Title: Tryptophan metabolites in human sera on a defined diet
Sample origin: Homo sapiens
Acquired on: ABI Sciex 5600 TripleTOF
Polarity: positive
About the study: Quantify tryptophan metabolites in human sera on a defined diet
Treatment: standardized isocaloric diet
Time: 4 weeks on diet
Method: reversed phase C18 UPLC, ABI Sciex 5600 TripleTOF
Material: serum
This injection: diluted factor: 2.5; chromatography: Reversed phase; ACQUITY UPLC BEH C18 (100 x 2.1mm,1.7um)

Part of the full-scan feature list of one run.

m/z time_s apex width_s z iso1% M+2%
146.073 405 2.2e2 18 - - -
109.074 405 1.4e2 18 - - -
336.164 405 6.6e1 11 - - -
295.186 405 6.0e1 21 - - -
183.120 407 8.4e2 9 - - -
175.052 407 7.5e2 12 - - -
347.246 407 4.6e2 12 - - -
137.108 407 4.5e2 11 - - -
119.095 407 2.7e2 11 - - -
260.063 407 2.4e2 9 - - -
186.166 407 1.6e2 16 - - -
327.116 407 1.6e2 18 - - -
225.135 407 1.5e2 25 - - -
172.008 407 1.3e2 28 - - -
215.045 407 1.3e2 7 - - -
147.096 407 1.1e2 18 - - -
172.114 407 9.9e1 23 - - -
138.001 407 9.8e1 30 - - -
131.942 407 5.9e1 44 - - -
155.121 409 8.3e2 9 - - -
166.069 409 5.9e1 23 - - -
372.145 409 5.4e1 14 - - -
121.111 412 2.2e2 9 - - -
355.145 412 2.1e2 12 - - -
252.184 412 1.9e2 14 - - -
110.018 412 8.9e1 48 - - -
185.135 412 7.4e1 16 - - -
108.970 412 7.2e1 30 - - -
83.055 412 5.8e1 34 - - -
177.072 412 5.6e1 21 - - -
267.150 414 6.4e2 14 - - -
126.975 414 3.3e2 37 - - -
227.152 414 2.9e2 16 - - -
255.148 414 1.1e2 9 - - -
253.132 414 1.1e2 25 - - -
155.094 414 8.7e1 21 - - -
286.166 414 6.6e1 21 - - -
117.945 416 8.4e2 32 - - -
186.077 416 8.1e2 18 - - -
352.353 416 7.6e2 18 1 30 -
124.976 416 7.3e2 32 - - -
145.944 416 6.6e2 14 - - -
122.107 416 5.9e2 9 - - -
98.969 416 5.8e2 39 - - -
113.973 416 5.7e2 21 - - -
115.974 416 5.5e2 41 - - -
195.932 416 5.3e2 32 - - -
118.097 416 4.6e2 9 - - -
197.100 416 3.9e2 18 - - -
97.974 416 3.9e2 21 - - -
143.972 416 3.4e2 23 - - -
190.952 416 3.3e2 9 - - -
126.972 416 3.3e2 18 - - -
114.980 416 3.1e2 14 - - -
245.165 416 2.7e2 21 - - -
187.081 416 2.5e2 11 - - -
99.977 416 2.4e2 14 - - -
104.017 416 2.0e2 14 - - -
156.981 416 2.0e2 46 - - -
165.108 416 2.0e2 23 - - -
218.045 416 2.0e2 16 - - -
135.957 416 1.9e2 11 - - -
140.081 416 1.9e2 14 - - -
245.106 416 1.9e2 16 - - -
305.193 416 1.9e2 16 - - -
297.167 416 1.8e2 23 - - -
188.088 416 1.7e2 21 - - -
175.995 416 1.7e2 21 - - -
142.980 416 1.6e2 9 - - -
141.104 416 1.6e2 11 - - -
132.115 416 1.5e2 16 - - -
110.970 416 1.5e2 16 - - -
111.053 416 1.4e2 9 - - -
90.514 416 1.4e2 32 - - -
270.313 416 1.3e2 23 - - -
167.934 416 1.3e2 30 - - -
243.910 416 1.2e2 14 - - -
132.014 416 1.2e2 9 - - -
172.994 416 1.1e2 18 - - -
135.938 416 1.1e2 11 - - -
115.950 416 1.1e2 48 - - -
351.344 416 9.9e1 16 - - -
141.083 416 9.8e1 25 - - -
103.964 416 8.8e1 51 - - -
87.950 416 8.2e1 30 - - -
184.905 416 8.1e1 18 - - -
120.091 416 8.0e1 51 - - -
144.079 416 8.0e1 30 - - -
111.127 416 7.7e1 11 - - -
139.052 416 7.0e1 23 - - -
147.128 416 6.4e1 34 - - -
241.912 416 6.2e1 28 - - -
218.951 416 5.9e1 41 - - -
200.097 416 5.6e1 32 - - -
100.940 416 5.3e1 32 - - -
130.020 416 4.5e1 28 - - -
310.237 419 3.0e2 16 - - -
193.104 419 2.5e2 18 - - -
111.090 419 2.1e2 11 - - -
141.002 419 1.5e2 92 - - -
